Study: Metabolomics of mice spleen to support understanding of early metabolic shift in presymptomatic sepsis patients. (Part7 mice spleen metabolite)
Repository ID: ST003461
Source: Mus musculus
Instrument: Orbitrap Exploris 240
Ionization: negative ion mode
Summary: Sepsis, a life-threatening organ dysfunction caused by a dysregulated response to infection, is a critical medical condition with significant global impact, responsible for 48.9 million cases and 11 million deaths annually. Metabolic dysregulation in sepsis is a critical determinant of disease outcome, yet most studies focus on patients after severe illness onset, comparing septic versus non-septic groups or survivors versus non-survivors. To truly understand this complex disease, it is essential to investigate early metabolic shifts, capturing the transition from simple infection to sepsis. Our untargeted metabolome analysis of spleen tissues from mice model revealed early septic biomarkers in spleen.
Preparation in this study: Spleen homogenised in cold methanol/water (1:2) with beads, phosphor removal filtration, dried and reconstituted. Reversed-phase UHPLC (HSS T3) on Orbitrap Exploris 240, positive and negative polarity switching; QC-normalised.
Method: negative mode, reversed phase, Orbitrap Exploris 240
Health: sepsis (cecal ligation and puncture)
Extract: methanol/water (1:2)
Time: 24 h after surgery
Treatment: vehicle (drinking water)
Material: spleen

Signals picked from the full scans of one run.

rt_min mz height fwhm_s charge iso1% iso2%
3.54 203.104 4.3e5 4 1 8 -
3.54 162.839 2.6e5 7 - - -
3.54 164.836 8.5e4 6 - - -
3.54 129.103 8.4e4 4 - - -
3.54 275.018 7.7e4 5 - - -
3.55 318.016 6.1e5 4 1 10 -
3.55 307.987 5.3e5 4 1 10 31
3.55 297.958 4.7e5 4 1 8 69
3.55 272.010 1.8e5 4 - - -
3.55 261.981 1.4e5 4 - - -
3.55 273.018 1.1e5 5 - - -
3.55 197.808 9.2e4 24 - - -
3.57 195.811 7.0e4 24 - - -
3.61 323.029 1.2e5 6 1 9 -
3.64 293.885 1.1e5 24 - - -
3.64 265.890 9.6e4 24 - - -
3.64 352.853 6.8e4 25 - - -
3.65 129.867 1.5e5 24 - - -
3.65 213.873 1.0e5 25 - - -
3.67 219.863 1.9e5 24 - - -
3.69 100.934 5.7e5 3 - - -
3.69 129.936 3.9e5 7 - - -
3.69 187.874 1.9e5 25 - - -
3.69 144.923 1.6e5 7 1 11 78
3.69 85.947 1.3e5 9 - - -
3.69 119.907 1.1e5 3 - - -
3.69 133.907 1.1e5 22 - - -
3.69 143.884 9.1e4 23 - - -
3.69 102.934 7.6e4 27 - - -
3.71 68.996 3.6e5 3 - - -
3.71 153.913 1.6e5 27 - - -
3.71 248.904 9.1e4 28 - - -
3.73 554.124 6.6e4 7 1 29 -
3.76 165.005 5.8e5 3 - - -
3.76 173.926 1.8e5 11 - - -
3.76 303.913 1.1e5 25 - - -
3.77 344.055 8.1e4 5 - - -
3.78 389.053 1.2e5 5 1 11 -
3.78 134.988 9.0e4 46 - - -
3.79 281.014 6.9e4 4 - - -
3.82 245.078 7.6e4 6 - - -
3.82 287.987 6.7e4 6 - - -
3.83 474.092 3.5e5 4 1 16 -
3.83 102.949 3.1e5 16 - - -
3.83 433.949 2.6e5 5 1 22 -
3.83 358.104 1.7e5 3 1 13 -
3.83 254.952 1.3e5 6 - - -
3.83 255.960 1.1e5 4 - - -
3.83 222.988 6.9e4 4 - - -
3.84 231.020 5.4e5 4 - - -
3.84 276.018 5.0e5 4 1 9 6
3.84 316.109 4.4e5 3 1 13 -
3.84 264.981 3.3e5 6 - - -
3.84 265.989 3.0e5 4 1 9 34
3.84 428.086 2.8e5 4 1 23 -
3.84 491.194 2.8e5 3 1 29 -
3.84 350.070 2.6e5 4 1 17 27
3.84 445.188 2.4e5 3 1 18 -
3.84 284.026 1.9e5 4 - - -
3.84 220.991 1.9e5 4 - - -
3.84 126.881 1.4e5 9 - - -
3.84 596.882 1.2e5 6 1 29 -
3.84 273.015 1.1e5 4 - - -
3.84 559.181 8.1e4 3 1 27 -
3.84 332.969 7.6e4 6 - - -
3.84 421.948 7.2e4 5 - - -
3.84 306.080 7.1e4 3 - - -
3.84 392.945 7.1e4 6 - - -
3.84 681.971 7.0e4 4 1 37 -
3.84 377.089 6.9e4 4 - - -
3.84 257.957 6.6e4 4 - - -
3.85 160.842 2.3e5 9 - - -
3.85 162.839 2.3e5 9 - - -
3.85 342.997 2.3e5 6 1 25 -
3.85 321.015 1.4e5 6 1 14 -
3.85 128.878 1.1e5 9 - - -
3.85 266.978 9.5e4 6 - - -
3.85 164.836 7.4e4 9 - - -
3.86 389.003 1.2e5 6 - - -
3.86 158.908 6.9e4 27 - - -
3.90 207.837 4.2e5 8 - - -
3.90 205.840 4.2e5 8 - - -
3.90 163.847 1.8e5 8 - - -
3.90 209.834 1.4e5 8 - - -
3.90 195.811 7.3e4 9 - - -
3.94 219.863 1.6e5 9 - - -
3.94 238.875 1.0e5 8 - - -
3.95 197.902 5.5e5 10 - - -
3.95 116.929 2.9e5 74 - - -
3.95 123.902 1.8e5 21 - - -
3.95 187.874 1.5e5 9 - - -
3.95 179.936 1.5e5 18 - - -
3.95 223.902 1.3e5 9 - - -
3.95 133.907 1.2e5 18 - - -
3.95 189.871 9.4e4 9 - - -
3.95 275.919 9.1e4 8 - - -
3.95 303.913 8.5e4 8 - - -
3.95 252.916 8.5e4 8 - - -
3.95 123.878 8.2e4 9 - - -
3.95 91.912 8.0e4 18 - - -
3.96 137.899 5.7e5 18 1 3 -
3.96 129.936 2.1e5 8 - - -
3.96 199.899 1.9e5 10 - - -
3.96 153.913 1.5e5 10 - - -
3.96 161.850 1.4e5 9 - - -
3.96 656.715 1.0e5 8 1 31 13
3.96 213.873 9.3e4 8 - - -
3.96 173.926 8.9e4 8 - - -
3.96 143.884 8.2e4 9 - - -
3.96 265.890 7.6e4 8 - - -
3.98 163.941 2.2e5 19 - - -
3.98 233.931 1.6e5 91 - - -
3.98 511.793 1.4e5 18 - - -
4.01 132.868 4.0e5 12 - - -
4.01 102.949 3.5e5 10 - - -
4.01 294.110 1.3e5 6 1 15 -
4.02 68.996 6.0e5 7 - - -
4.02 380.224 3.8e5 4 1 16 -
4.02 426.230 2.5e5 4 1 18 -
4.02 275.044 2.5e5 5 - - -
4.02 126.881 1.6e5 9 - - -
4.02 180.900 1.5e5 92 - - -
4.02 241.083 1.5e5 4 - - -
4.02 444.011 1.4e5 4 1 26 -
4.02 427.183 1.4e5 4 1 22 -
4.02 331.078 1.4e5 5 1 12 -
4.02 353.060 1.3e5 5 1 19 -
4.02 494.218 1.2e5 4 - - -
4.02 606.945 1.1e5 5 1 32 -
4.02 276.052 1.0e5 4 - - -
4.02 399.065 8.8e4 5 - - -
4.02 283.077 7.4e4 4 - - -
4.02 277.041 7.0e4 5 - - -
4.02 294.088 6.6e4 4 - - -
4.04 134.865 3.1e5 11 - - -
4.04 286.081 2.3e5 4 1 8 9
4.04 162.839 2.3e5 9 - - -
4.04 160.842 2.2e5 9 - - -
4.04 332.031 2.1e5 4 1 12 -
4.04 336.859 1.7e5 74 1 13 -
4.04 136.910 1.6e5 14 - - -
4.04 322.003 1.3e5 4 1 11 33
4.04 170.871 1.3e5 17 - - -
4.04 136.863 1.2e5 12 - - -
4.04 128.878 1.1e5 8 - - -
4.04 189.040 9.7e4 5 - - -
4.04 379.218 8.3e4 4 - - -
4.04 164.836 7.8e4 9 - - -
4.04 265.015 7.5e4 5 - - -
4.04 187.861 7.0e4 11 - - -
4.05 284.066 1.4e5 5 - - -
4.06 311.974 7.8e4 6 - - -
4.06 156.895 7.5e4 119 - - -
4.08 205.840 3.8e5 6 - - -
4.08 163.847 1.6e5 6 - - -
4.10 219.845 1.4e5 7 - - -
4.10 221.843 9.9e4 6 - - -
4.11 161.850 1.4e5 6 - - -
4.11 293.885 8.8e4 7 - - -
4.12 100.934 2.0e5 6 - - -
4.12 123.902 1.8e5 7 - - -
4.12 248.904 9.3e4 7 - - -
4.12 213.873 8.5e4 7 - - -
4.12 160.893 8.5e4 117 - - -
4.12 159.894 8.3e4 121 - - -
4.12 265.890 7.5e4 5 - - -
4.12 125.899 7.1e4 45 - - -
4.14 264.981 3.0e5 8 - - -
4.14 342.997 2.1e5 3 - - -
4.14 143.935 1.6e5 57 - - -
4.14 596.882 1.5e5 3 1 23 -
4.14 389.003 1.1e5 3 - - -
4.14 254.952 1.0e5 5 - - -
4.14 266.978 1.0e5 8 - - -
4.14 287.987 7.9e4 3 - - -
4.14 392.945 6.9e4 9 - - -
4.16 474.092 4.2e5 7 - - -
4.16 321.015 2.2e5 8 1 13 -
4.16 273.015 1.2e5 7 - - -
4.16 166.051 1.1e5 5 - - -
4.16 578.190 7.6e4 3 - - -
4.17 103.920 1.2e5 8 - - -
4.17 681.971 1.0e5 7 1 45 -
4.17 608.122 9.9e4 5 1 24 -
4.17 87.925 9.8e4 7 - - -
4.18 433.948 3.7e5 7 1 28 -
4.18 852.300 2.8e5 5 1 44 13
4.18 220.991 2.6e5 7 - - -
4.18 404.109 1.9e5 6 1 20 -
4.18 89.941 1.1e5 7 - - -
4.18 767.060 1.1e5 4 1 42 -
4.18 443.193 1.0e5 4 - - -
4.18 344.006 1.0e5 7 - - -
4.18 222.988 8.6e4 7 - - -
4.18 314.114 8.3e4 5 - - -
4.18 217.004 6.8e4 5 - - -
4.18 314.094 6.7e4 6 - - -
4.19 284.026 5.3e5 6 1 11 8
4.19 350.070 4.5e5 6 - - -
4.19 377.151 4.0e5 5 1 16 -
4.19 255.960 2.6e5 6 1 5 64
4.19 363.107 2.4e5 4 1 14 35
4.19 559.181 2.4e5 5 1 27 -
4.19 317.021 2.2e5 5 1 16 -
4.19 462.240 2.2e5 4 1 22 -
4.19 130.087 2.1e5 5 - - -
4.19 519.038 2.0e5 5 1 35 -
4.19 489.199 1.8e5 4 1 29 -
4.19 481.165 1.8e5 4 1 22 32
4.19 351.078 1.8e5 5 1 16 43
4.19 232.029 1.7e5 5 - - -
4.19 937.389 1.7e5 4 1 45 17
4.19 507.037 1.6e5 5 1 20 20
4.19 369.114 1.5e5 4 1 25 -
4.19 219.983 1.4e5 5 - - -
4.19 274.022 1.4e5 5 - - -
4.19 306.080 1.3e5 7 1 19 30
4.19 421.948 1.2e5 7 1 13 -
4.19 722.213 1.1e5 5 1 39 31
4.19 256.031 1.0e5 5 - - -
4.19 807.302 9.1e4 4 1 29 27
4.19 387.943 9.0e4 7 1 19 -
4.19 230.012 8.5e4 6 1 20 36
4.19 592.127 8.2e4 4 1 38 45
4.19 574.288 7.4e4 3 - - -
4.19 213.010 7.3e4 5 - - -
4.19 402.110 6.9e4 4 1 25 -
4.19 396.076 6.8e4 6 - - -
4.20 358.104 4.2e5 6 1 18 -
4.20 352.067 1.4e5 6 - - -
4.20 248.023 1.2e5 6 - - -
4.20 401.198 1.2e5 4 1 25 -
4.20 508.184 1.1e5 5 1 27 -
4.20 263.994 6.9e4 5 - - -
4.21 219.081 6.0e5 4 1 9 5
4.21 403.087 3.4e5 4 1 19 -
4.21 419.082 1.8e5 4 1 23 -
4.21 229.025 7.6e4 7 - - -
4.21 141.103 7.0e4 4 - - -
4.22 235.076 4.3e5 4 1 7 -
4.22 317.998 2.2e5 4 - - -
4.22 288.995 9.6e4 7 - - -
4.22 377.089 9.2e4 7 - - -
4.22 333.977 7.8e4 7 - - -
4.22 449.093 7.7e4 3 - - -
4.22 373.076 7.0e4 7 1 32 -
4.23 428.087 2.5e5 7 - - -
4.23 532.221 1.2e5 3 - - -
4.23 307.969 1.0e5 5 - - -
4.23 349.868 9.8e4 9 - - -
4.23 596.882 9.0e4 4 - - -
4.23 475.095 8.6e4 7 - - -
4.24 447.131 3.9e5 3 1 17 -
4.24 362.042 3.2e5 3 1 12 -
4.24 125.873 2.4e5 3 - - -
4.24 342.997 1.8e5 4 - - -
4.24 389.003 8.9e4 3 - - -
4.24 437.103 7.9e4 3 - - -
4.24 187.861 7.2e4 3 - - -
4.24 287.987 6.9e4 3 - - -
4.24 164.836 6.7e4 3 - - -
4.25 352.013 2.4e5 3 1 14 28
4.25 341.984 1.5e5 3 - - -
4.25 187.109 1.2e5 4 - - -
4.25 317.044 9.4e4 3 - - -
4.25 274.859 7.0e4 11 - - -
4.27 360.062 2.7e5 3 1 16 -
4.27 343.981 9.3e4 3 - - -
4.27 350.034 9.0e4 3 - - -
4.27 314.057 7.4e4 3 - - -
4.28 130.051 4.9e5 3 1 5 -
4.28 274.973 4.2e5 3 1 9 -
4.28 264.945 1.7e5 4 - - -
4.28 88.040 1.5e5 3 - - -
4.28 325.959 7.8e4 4 - - -
4.28 136.028 7.8e4 3 - - -
4.28 615.831 6.9e4 2 - - -
4.29 587.353 2.2e5 3 1 34 -
4.29 234.956 1.9e5 3 - - -
4.29 279.954 1.4e5 4 - - -
4.29 380.886 6.8e4 5 1 19 26
4.30 173.093 1.3e5 4 - - -
4.31 217.083 3.5e5 3 1 9 -
4.31 117.019 2.2e5 4 - - -
4.31 185.057 1.1e5 3 - - -
4.32 808.419 1.3e5 2 1 51 -
4.32 257.914 7.7e4 8 - - -
4.33 125.873 6.1e5 5 1 2 64
4.33 217.866 4.5e5 5 - - -
4.33 197.902 2.4e5 5 - - -
4.33 205.840 2.0e5 4 - - -
4.33 207.837 1.9e5 4 - - -
4.33 348.859 1.7e5 11 - - -
4.33 199.899 8.8e4 8 - - -
4.33 179.936 8.5e4 11 - - -
4.33 248.904 8.2e4 5 - - -
4.33 231.871 7.8e4 5 - - -
4.33 238.875 7.3e4 5 - - -
4.33 219.863 6.9e4 5 - - -
4.33 303.913 6.6e4 8 - - -
4.35 219.845 1.3e5 5 - - -
4.35 307.856 1.0e5 6 - - -
4.35 221.842 9.4e4 5 - - -
4.35 223.902 8.7e4 5 - - -
4.35 511.793 8.1e4 5 1 25 -
4.35 153.913 7.6e4 5 - - -
4.35 160.893 6.6e4 10 - - -
4.36 162.839 3.2e5 5 - - -
4.36 160.842 3.1e5 5 - - -
4.36 132.868 2.5e5 5 - - -
4.36 336.859 2.0e5 5 1 9 24
4.36 229.874 1.9e5 6 - - -
4.36 136.910 1.7e5 5 - - -
4.36 126.881 1.7e5 5 - - -
4.36 180.900 1.6e5 5 - - -
4.36 239.903 1.6e5 10 - - -
4.36 170.871 1.5e5 4 - - -
4.36 155.874 1.2e5 5 - - -
4.36 343.235 1.1e5 3 - - -
4.36 164.836 1.0e5 5 - - -
4.36 128.878 1.0e5 5 - - -
4.36 172.868 9.9e4 4 - - -
4.36 183.848 9.5e4 5 - - -
4.36 187.861 9.4e4 5 - - -
4.36 349.868 8.2e4 6 - - -
4.36 256.956 8.0e4 8 - - -
4.36 134.988 7.9e4 10 - - -
4.36 157.872 7.7e4 5 - - -
4.36 248.887 7.3e4 3 - - -
4.36 136.863 6.8e4 5 - - -
4.36 138.907 6.6e4 5 - - -
4.37 134.865 2.0e5 5 - - -
4.38 341.984 4.0e5 2 1 26 65
4.38 352.013 3.8e5 3 - - -
4.38 395.241 3.7e5 3 - - -
4.38 407.009 1.8e5 3 - - -
4.38 354.010 1.1e5 3 - - -
4.38 137.036 9.4e4 3 - - -
4.38 350.949 8.6e4 3 - - -
4.38 339.838 7.7e4 7 - - -
4.39 362.042 4.0e5 3 - - -
4.39 315.204 3.2e5 3 - - -
4.39 524.135 2.8e5 2 - - -
4.39 488.157 2.4e5 3 - - -
4.39 317.044 2.1e5 3 - - -
4.39 340.076 1.7e5 3 - - -
4.39 307.015 1.5e5 4 - - -
4.39 362.012 1.1e5 3 - - -
4.39 319.045 7.2e4 3 - - -
4.40 202.079 5.2e5 3 1 17 -
4.40 358.047 4.1e5 3 - - -
4.40 345.214 3.4e5 3 1 23 -
4.40 443.232 2.9e5 3 - - -
4.40 218.117 2.7e5 3 - - -
4.40 376.079 2.7e5 3 - - -
4.40 497.110 2.1e5 3 1 23 -
4.40 444.210 2.0e5 3 - - -
4.40 229.937 1.5e5 5 - - -
4.40 452.113 1.4e5 3 - - -
4.40 155.119 1.3e5 3 - - -
4.40 312.042 1.2e5 3 - - -
4.40 143.119 1.1e5 3 - - -
4.40 185.947 1.0e5 5 - - -
4.40 656.422 1.0e5 3 - - -
4.40 401.216 9.6e4 3 - - -
4.40 525.181 9.3e4 3 - - -
4.40 487.082 9.2e4 3 - - -
4.40 285.107 7.9e4 3 - - -
4.40 280.115 7.8e4 3 - - -
4.40 245.060 7.8e4 3 - - -
4.40 148.044 6.9e4 3 - - -
4.40 299.919 6.8e4 11 - - -
4.40 325.082 6.6e4 3 - - -
4.41 325.997 4.7e5 3 1 13 9
4.41 461.065 4.4e5 3 1 15 -
4.41 367.000 3.4e5 3 1 22 -
4.41 596.134 3.1e5 3 - - -
4.41 191.020 2.7e5 3 - - -
4.41 506.063 2.7e5 3 - - -
4.41 232.931 2.6e5 5 1 13 -
4.41 632.179 2.4e5 3 1 59 -
4.41 188.941 2.3e5 5 1 16 -
4.41 460.057 1.9e5 3 - - -
4.41 243.099 1.6e5 7 - - -
4.41 483.928 1.4e5 4 1 44 -
4.41 157.931 1.4e5 4 - - -
4.41 451.037 1.4e5 3 - - -
4.41 445.221 1.3e5 3 - - -
4.41 169.098 1.3e5 3 - - -
4.41 143.952 1.1e5 5 - - -
4.41 334.005 9.8e4 3 - - -
4.41 175.942 8.8e4 6 - - -
4.41 111.009 7.7e4 3 - - -
4.41 130.087 7.7e4 3 - - -
4.41 189.940 7.4e4 4 - - -
4.41 248.054 6.9e4 3 - - -
4.41 437.922 6.6e4 3 - - -
4.42 302.136 5.5e5 3 1 12 -
4.42 324.989 3.7e5 5 - - -
4.42 323.113 2.3e5 2 - - -
